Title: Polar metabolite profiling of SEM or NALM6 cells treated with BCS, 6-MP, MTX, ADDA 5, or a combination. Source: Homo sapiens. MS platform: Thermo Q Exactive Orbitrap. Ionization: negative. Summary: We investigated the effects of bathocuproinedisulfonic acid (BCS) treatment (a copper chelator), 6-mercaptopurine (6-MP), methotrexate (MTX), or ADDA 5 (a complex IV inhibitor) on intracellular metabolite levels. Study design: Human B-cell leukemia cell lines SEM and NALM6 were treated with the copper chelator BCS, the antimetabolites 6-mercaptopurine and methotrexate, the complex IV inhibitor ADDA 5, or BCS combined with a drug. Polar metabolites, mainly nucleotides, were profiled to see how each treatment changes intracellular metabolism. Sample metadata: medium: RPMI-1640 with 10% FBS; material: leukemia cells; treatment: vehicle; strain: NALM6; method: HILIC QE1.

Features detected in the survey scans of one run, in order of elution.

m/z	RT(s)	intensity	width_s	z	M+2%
390.050	344	6.6e5	6	-	-
381.032	344	5.4e5	5	-	-
228.013	347	8.9e6	4	1	-
383.048	347	3.3e6	3	-	-
272.003	347	3.2e6	4	1	-
226.997	347	2.1e6	3	-	-
365.037	347	1.3e6	3	-	-
330.047	347	7.6e5	6	-	-
228.994	347	6.0e5	3	-	-
217.021	350	2.3e6	8	-	-
187.022	350	1.0e6	6	-	-
246.023	350	9.8e5	8	1	-
167.994	350	6.9e5	8	-	-
99.009	353	7.3e6	5	-	-
228.013	353	6.5e6	3	1	6
269.039	353	5.2e6	3	-	-
335.017	353	3.0e6	3	-	-
390.038	353	2.6e6	3	-	-
397.964	353	2.6e6	3	-	-
272.003	353	2.6e6	3	-	-
383.047	353	2.5e6	3	-	-
556.024	353	2.5e6	3	1	-
308.981	353	1.8e6	3	-	-
102.020	353	1.4e6	5	-	-
226.997	353	1.4e6	3	-	-
229.987	353	1.1e6	3	1	11
384.976	353	7.9e5	6	-	-
365.993	353	7.0e5	3	-	-
319.004	353	6.8e5	3	-	-
380.987	353	6.5e5	3	-	-
587.996	353	6.2e5	6	-	-
129.031	353	6.1e5	6	-	-
228.994	353	5.9e5	3	-	-
780.949	353	5.8e5	5	-	-
365.036	353	5.4e5	3	-	-
391.034	360	8.3e6	3	-	-
269.040	360	7.2e6	4	1	-
276.988	360	3.1e6	3	-	-
259.985	360	3.1e6	4	-	-
122.086	360	3.0e6	16	-	-
116.072	360	2.8e6	18	-	-
382.966	360	2.7e6	3	1	-
217.021	360	2.6e6	5	-	-
110.958	360	2.5e6	6	-	-
426.938	360	2.3e6	3	-	-
155.993	360	2.3e6	6	-	-
260.993	360	2.1e6	4	-	-
373.022	360	2.1e6	3	1	-
106.996	360	1.8e6	5	-	-
316.040	360	1.8e6	4	1	-
226.997	360	1.7e6	4	1	36
245.031	360	1.5e6	4	1	-
246.023	360	1.4e6	3	-	-
791.942	360	1.1e6	10	-	-
245.016	360	1.1e6	5	-	-
261.010	360	1.1e6	3	1	-
229.987	360	8.2e5	8	-	-
458.903	360	7.4e5	8	1	64
305.052	360	7.2e5	3	-	-
274.057	360	6.3e5	3	-	-
295.885	360	6.3e5	8	-	-
372.026	360	5.2e5	4	-	-
758.966	363	4.3e6	10	1	18
790.939	363	2.9e6	10	-	-
120.070	363	2.1e6	16	-	-
226.997	363	1.2e6	9	-	-
812.921	363	8.1e5	6	-	-
727.998	363	7.8e5	8	-	-
780.948	363	6.5e5	8	-	-
792.937	363	6.2e5	8	1	-
355.053	369	5.3e6	5	1	3
337.042	369	3.3e6	8	1	3
75.009	369	4.1e6	6	-	-
141.017	369	1.0e6	14	-	-
307.048	369	5.0e5	6	-	-
335.044	370	1.7e6	5	1	-
89.025	371	9.2e6	5	1	-
335.063	371	7.9e6	5	1	3
145.014	371	7.5e6	19	1	-
163.025	371	7.4e6	10	1	-
247.027	371	6.1e6	3	-	-
382.966	371	5.9e6	5	1	8
363.038	371	4.9e6	5	1	78
275.041	371	3.5e6	5	1	-
291.036	371	3.2e6	5	1	-
71.014	371	2.4e6	13	-	-
505.003	371	2.3e6	5	-	-
245.031	371	2.2e6	5	-	-
287.041	371	1.9e6	5	1	-
274.057	371	1.8e6	5	-	-
246.030	371	1.4e6	2	-	-
465.070	371	1.4e6	4	-	-
333.047	371	1.3e6	5	-	-
254.016	371	1.3e6	5	-	-
362.042	371	1.3e6	4	-	-
432.061	371	1.2e6	5	1	-
413.067	371	1.1e6	5	1	-
229.016	371	9.5e5	4	-	-
305.052	371	9.5e5	6	-	-
348.030	371	7.6e5	5	-	-
216.052	371	6.5e5	14	-	-
235.046	371	6.4e5	5	-	-
291.053	371	6.0e5	3	-	-
246.062	371	5.9e5	6	-	-
284.042	371	5.2e5	5	-	-
447.060	371	5.2e5	6	-	-
345.028	371	5.2e5	5	-	-
334.048	371	5.1e5	6	-	-
143.035	371	5.0e5	14	-	-
377.054	372	1.7e6	5	-	-
557.019	372	5.9e5	6	-	-
141.019	372	9.6e6	6	-	-
231.051	372	8.3e6	5	1	-
111.009	372	6.7e6	14	1	-
298.003	372	5.8e6	4	1	5
146.046	372	5.8e6	11	-	-
119.035	372	5.7e6	6	-	-
275.022	372	4.1e6	5	-	-
321.001	372	4.0e6	6	-	-
177.041	372	3.8e6	22	1	12
87.009	372	3.7e6	14	-	-
153.019	372	3.6e6	11	-	-
304.068	372	3.6e6	5	1	-
112.988	372	3.4e6	16	-	-
123.999	372	3.4e6	19	-	-
293.052	372	3.3e6	5	-	-
452.041	372	3.1e6	4	1	-
117.019	372	3.1e6	13	-	-
255.063	372	3.1e6	5	-	-
175.025	372	3.0e6	11	-	-
207.051	372	2.8e6	14	-	-
431.095	372	2.7e6	3	-	-
291.009	372	2.6e6	4	1	-
161.009	372	2.6e6	11	-	-
378.988	372	2.5e6	5	1	29
120.999	372	2.2e6	6	-	-
201.041	372	2.2e6	11	-	-
165.067	372	2.0e6	6	-	-
139.999	372	1.9e6	11	-	-
187.098	372	1.9e6	6	-	-
142.015	372	1.9e6	13	-	-
307.003	372	1.8e6	5	1	-
153.067	372	1.8e6	6	-	-
350.993	372	1.6e6	6	1	3
201.052	372	1.6e6	11	-	-
165.997	372	1.5e6	11	-	-
203.020	372	1.5e6	6	-	-
217.036	372	1.5e6	11	-	-
407.064	372	1.4e6	5	1	-
151.051	372	1.4e6	11	-	-
155.046	372	1.4e6	10	-	-
277.057	372	1.3e6	6	-	-
307.068	372	1.2e6	5	-	-
113.025	372	1.2e6	13	-	-
133.014	372	1.2e6	14	-	-
171.041	372	1.1e6	11	-	-
274.026	372	1.1e6	5	-	-
353.009	372	1.1e6	4	-	-
436.046	372	1.1e6	3	-	-
201.982	372	1.0e6	14	-	-
256.047	372	1.0e6	5	-	-
303.084	372	1.0e6	6	-	-
361.023	372	1.0e6	4	-	-
159.030	372	1.0e6	13	-	-
193.035	372	9.9e5	11	-	-
381.970	372	9.9e5	4	-	-
123.057	372	9.8e5	11	-	-
183.078	372	9.3e5	11	-	-
273.062	372	9.2e5	5	-	-
116.035	372	9.2e5	13	-	-
385.090	372	9.0e5	5	-	-
180.013	372	9.0e5	13	-	-
302.052	372	8.9e5	5	-	-
227.068	372	8.9e5	5	-	-
273.073	372	8.5e5	5	-	-
149.036	372	8.4e5	10	-	-
189.041	372	8.1e5	13	-	-
492.069	372	8.1e5	4	-	-
135.057	372	8.1e5	11	-	-
140.035	372	8.0e5	13	-	-
280.069	372	7.9e5	4	-	-
263.041	372	7.6e5	6	-	-
215.068	372	7.6e5	10	-	-
121.041	372	7.5e5	5	-	-
351.012	372	7.3e5	13	-	-
317.052	372	7.1e5	5	-	-
290.033	372	7.1e5	4	-	-
229.083	372	6.9e5	3	-	-
181.062	372	6.6e5	11	-	-
292.068	372	6.4e5	6	-	-
201.088	372	6.4e5	11	-	-
313.105	372	6.3e5	5	-	-
571.016	372	6.3e5	4	-	-
244.008	372	6.1e5	5	-	-
183.030	372	6.1e5	11	-	-
271.058	372	6.0e5	5	-	-
494.068	372	5.9e5	4	-	-
169.062	372	5.8e5	11	-	-
213.041	372	5.7e5	18	-	-
73.030	372	5.4e5	10	-	-
359.111	372	5.4e5	5	-	-
300.073	372	5.3e5	6	-	-
439.046	372	5.3e5	5	-	-
319.067	372	5.3e5	4	-	-
406.068	372	5.2e5	3	-	-
380.056	372	5.2e5	6	-	-
174.041	372	5.0e5	11	-	-
258.062	372	5.0e5	3	-	-
563.107	372	4.9e5	4	-	-
277.038	374	1.2e6	4	-	-
518.964	377	8.8e6	3	1	13
231.051	377	6.4e6	5	-	-
218.036	377	5.6e6	6	-	-
333.019	377	5.5e6	3	1	-
493.065	377	5.4e6	3	1	5
275.997	377	5.3e6	3	1	8
275.022	377	5.0e6	3	1	-
321.001	377	4.2e6	3	-	-
382.966	377	4.1e6	3	-	-
269.040	377	3.9e6	3	1	-
586.993	377	3.8e6	3	1	-
289.029	377	3.8e6	3	-	-
85.030	377	3.7e6	8	-	-
188.025	377	3.5e6	10	-	-
322.003	377	3.5e6	14	1	-
278.013	377	3.1e6	3	-	-
206.031	377	3.0e6	8	-	-
319.988	377	2.9e6	3	1	-
555.021	377	2.8e6	3	-	-
106.996	377	2.5e6	8	-	-
277.038	377	2.4e6	3	-	-
181.992	377	2.3e6	14	-	-
407.064	377	2.2e6	3	-	-
485.079	377	2.2e6	3	-	-
155.993	377	2.1e6	13	-	-
300.019	377	2.0e6	3	-	-
162.041	377	2.0e6	11	-	-
192.052	377	1.9e6	8	-	-
265.057	377	1.9e6	3	-	-
247.046	377	1.9e6	5	-	-
361.023	377	1.8e6	3	-	-
350.993	377	1.8e6	3	1	-
276.988	377	1.8e6	3	-	-
125.025	377	1.5e6	13	-	-
353.009	377	1.4e6	3	1	-
342.095	377	1.4e6	3	-	-
593.960	377	1.4e6	3	-	-
492.069	377	1.3e6	3	-	-
253.003	377	1.3e6	3	-	-
489.008	377	1.3e6	3	1	-
154.981	377	1.3e6	27	-	-
303.036	377	1.3e6	14	-	-
406.993	377	1.3e6	4	-	-
272.003	377	1.3e6	8	-	-
381.971	377	1.3e6	3	-	-
274.025	377	1.3e6	4	-	-
297.047	377	1.3e6	3	-	-
413.067	377	1.2e6	4	-	-
274.057	377	1.1e6	5	-	-
245.031	377	1.1e6	5	-	-
428.078	377	1.1e6	3	-	-
277.057	377	1.1e6	14	-	-
152.035	377	1.1e6	21	-	-
380.986	377	1.1e6	3	-	-
273.062	377	1.1e6	3	-	-
273.074	377	1.0e6	3	-	-
299.007	377	1.0e6	3	-	-
241.021	377	9.6e5	6	-	-
72.993	377	9.2e5	11	-	-
688.002	377	9.1e5	4	-	-
272.089	377	8.6e5	6	-	-
292.068	377	8.6e5	6	-	-
373.023	377	8.2e5	5	-	-
245.039	377	8.0e5	3	-	-
263.041	377	7.7e5	3	-	-
292.012	377	7.6e5	3	-	-
316.040	377	7.3e5	5	-	-
229.959	377	7.3e5	4	-	-
123.015	377	7.3e5	8	-	-
327.960	377	7.0e5	4	-	-
348.030	377	7.0e5	4	-	-
279.036	377	6.9e5	4	-	-
289.057	377	6.7e5	4	-	-
234.034	377	6.3e5	4	-	-
245.078	377	6.2e5	4	-	-
537.010	377	6.0e5	5	-	-
149.046	377	6.0e5	11	-	-
465.070	377	5.9e5	5	-	-
285.034	377	5.8e5	5	-	-
322.997	377	5.7e5	5	-	-
355.052	377	5.7e5	4	-	-
362.043	377	5.7e5	5	-	-
161.036	377	5.6e5	14	-	-
413.084	377	5.6e5	4	-	-
244.047	377	5.6e5	3	-	-
188.020	377	5.4e5	11	-	-
246.024	377	5.3e5	6	-	-
347.043	377	5.3e5	6	-	-
337.013	377	5.2e5	5	-	-
314.052	377	5.1e5	5	-	-
229.083	377	5.0e5	4	-	-
190.094	379	4.4e6	10	-	-
180.067	379	3.8e6	8	-	-
118.015	379	1.4e6	11	-	-
100.041	379	9.7e5	8	-	-
150.002	379	6.9e5	13	-	-
144.030	379	5.2e5	14	-	-
122.991	379	5.2e5	14	-	-
130.999	379	5.1e5	8	-	-
274.001	381	5.4e6	14	1	-
230.011	381	1.8e6	11	-	-
113.996	382	7.3e5	14	-	-
213.982	384	5.9e6	64	1	-
174.017	384	2.0e6	11	-	-
73.017	384	1.4e6	10	-	-
76.988	384	6.8e5	10	-	-
307.970	385	5.1e5	14	-	-
410.961	385	5.0e5	4	-	-
115.004	385	8.6e6	6	-	-
304.036	385	7.1e6	8	-	-
361.023	385	1.7e6	6	-	-
320.044	385	1.5e6	9	-	-
233.048	385	9.2e5	9	-	-
319.048	385	5.0e5	12	-	-
335.017	387	5.1e6	8	1	-
231.051	387	3.9e6	5	-	-
233.031	387	3.7e6	4	1	-
323.062	387	3.6e6	8	1	4
228.997	387	3.5e6	5	1	-
403.061	387	3.1e6	5	-	-
431.078	387	2.6e6	9	1	-
270.008	387	2.4e6	4	-	-
409.044	387	2.1e6	9	-	-
245.972	387	2.1e6	5	1	-
390.050	387	2.1e6	8	-	-
262.057	387	1.9e6	6	1	-
381.080	387	1.8e6	3	-	-
259.046	387	1.7e6	5	-	-
461.075	387	1.6e6	8	1	-
382.064	387	1.6e6	6	-	-
230.067	387	1.5e6	4	-	-
350.976	387	1.5e6	13	-	-
229.987	387	1.5e6	6	-	-
242.029	387	1.3e6	6	1	15
257.031	387	1.3e6	7	-	-
323.043	387	1.2e6	8	1	-
243.051	387	1.2e6	6	-	-
364.053	387	1.2e6	9	-	-
375.075	387	1.1e6	6	1	-
229.977	387	1.0e6	5	-	-
151.996	387	9.2e5	5	-	-
275.980	387	9.0e5	8	-	-
234.062	387	8.5e5	4	-	-
549.988	387	8.3e5	8	-	-
357.095	387	6.8e5	6	-	-
397.042	387	6.3e5	11	-	-
321.047	387	6.2e5	11	-	-
229.036	387	6.0e5	5	-	-
283.265	387	5.9e5	7	-	-
291.975	387	5.8e5	8	-	-
405.048	387	5.8e5	9	-	-
263.023	387	4.9e5	8	-	-
249.062	390	8.8e6	3	-	-
233.031	390	2.2e6	3	-	-
231.051	390	2.0e6	3	-	-
245.972	390	1.9e6	4	-	-
228.997	390	1.5e6	3	-	-
86.025	393	2.2e6	18	-	-
231.051	393	2.0e6	4	-	-
130.022	393	1.1e6	5	-	-
228.997	393	8.3e5	4	-	-
230.067	393	8.2e5	8	-	-
293.176	393	7.0e5	5	-	-
242.176	393	5.7e5	4	-	-
306.986	394	7.8e6	4	1	9
391.034	394	7.3e6	3	-	-
305.033	394	5.6e6	3	-	-
403.061	394	2.9e6	5	-	-
233.030	394	2.8e6	5	1	-
383.047	394	2.4e6	5	-	-
270.008	394	2.0e6	4	-	-
364.991	394	1.8e6	4	-	-
382.064	394	1.6e6	5	-	-
257.031	394	1.5e6	4	1	-
262.057	394	1.3e6	6	-	-
304.036	394	1.2e6	3	-	-
322.003	394	9.9e5	6	-	-
426.938	394	6.6e5	4	-	-
523.133	394	5.6e5	6	1	-
249.062	395	8.6e6	4	-	-
320.063	395	2.9e6	4	-	-
350.976	395	1.3e6	5	-	-
255.233	395	1.3e6	5	-	-
98.025	395	1.2e6	29	-	-
129.031	395	8.2e5	27	-	-
350.073	395	6.2e5	14	-	-
229.959	395	5.3e5	4	-	-
401.058	395	5.3e5	5	-	-
94.981	400	8.1e6	10	-	-
335.017	400	7.8e6	3	1	9
